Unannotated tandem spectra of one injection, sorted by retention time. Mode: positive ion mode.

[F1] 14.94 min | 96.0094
77.002	5
77.999	14
86.007	25
87.005	100
90.948	7
96.010	49

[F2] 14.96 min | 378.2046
226.889	10
278.095	10
335.165	50
336.164	12
337.183	59
339.162	11
353.183	11
354.193	12
355.192	100
356.190	29

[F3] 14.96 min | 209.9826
84.961	100
115.982	14
125.986	64
143.998	25
148.972	19
166.992	27
184.986	31
185.965	13
186.992	18
198.972	16

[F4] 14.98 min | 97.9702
78.000	11
86.007	4
87.005	100
90.948	5
96.010	31

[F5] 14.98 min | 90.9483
77.999	13
87.005	100
90.948	11

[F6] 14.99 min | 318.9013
180.887	18
222.896	10
233.896	10
267.894	100
268.903	10
270.902	10
272.850	14
277.884	18
290.910	15
295.891	25

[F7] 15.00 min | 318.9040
162.879	25
177.863	32
180.887	79
249.886	53
265.900	26
267.895	100
272.852	39
295.889	92
311.910	31
317.183	26

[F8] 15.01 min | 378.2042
208.882	16
335.167	62
336.172	22
337.180	28
353.209	17
355.191	100
356.195	15
357.203	9
375.211	18
375.955	13

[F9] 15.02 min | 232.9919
84.958	34
102.945	20
104.950	16
113.964	19
148.987	15
164.980	34
190.979	44
191.972	44
192.974	100
193.981	22

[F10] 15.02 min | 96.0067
77.000	5
77.998	20
86.005	16
87.003	100
90.946	8
96.008	38

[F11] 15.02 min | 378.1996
138.981	8
164.995	9
165.033	8
330.815	8
335.156	34
337.173	25
339.171	8
353.183	9
355.185	100
356.188	16

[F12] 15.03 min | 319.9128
162.876	20
177.861	41
180.883	53
198.893	37
213.882	36
249.876	40
267.888	100
290.905	49
295.881	40
296.896	25

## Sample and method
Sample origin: Mus musculus
Acquired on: maXis
Preparation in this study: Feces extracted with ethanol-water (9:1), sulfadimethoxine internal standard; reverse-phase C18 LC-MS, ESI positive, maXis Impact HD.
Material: feces
Time: 6 months
Strain: C57Bl/6
Extract: ethanol-water (9:1)
Method: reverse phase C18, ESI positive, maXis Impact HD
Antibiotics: none
Treatment: normal chow diet
Genotype: wild type
Title: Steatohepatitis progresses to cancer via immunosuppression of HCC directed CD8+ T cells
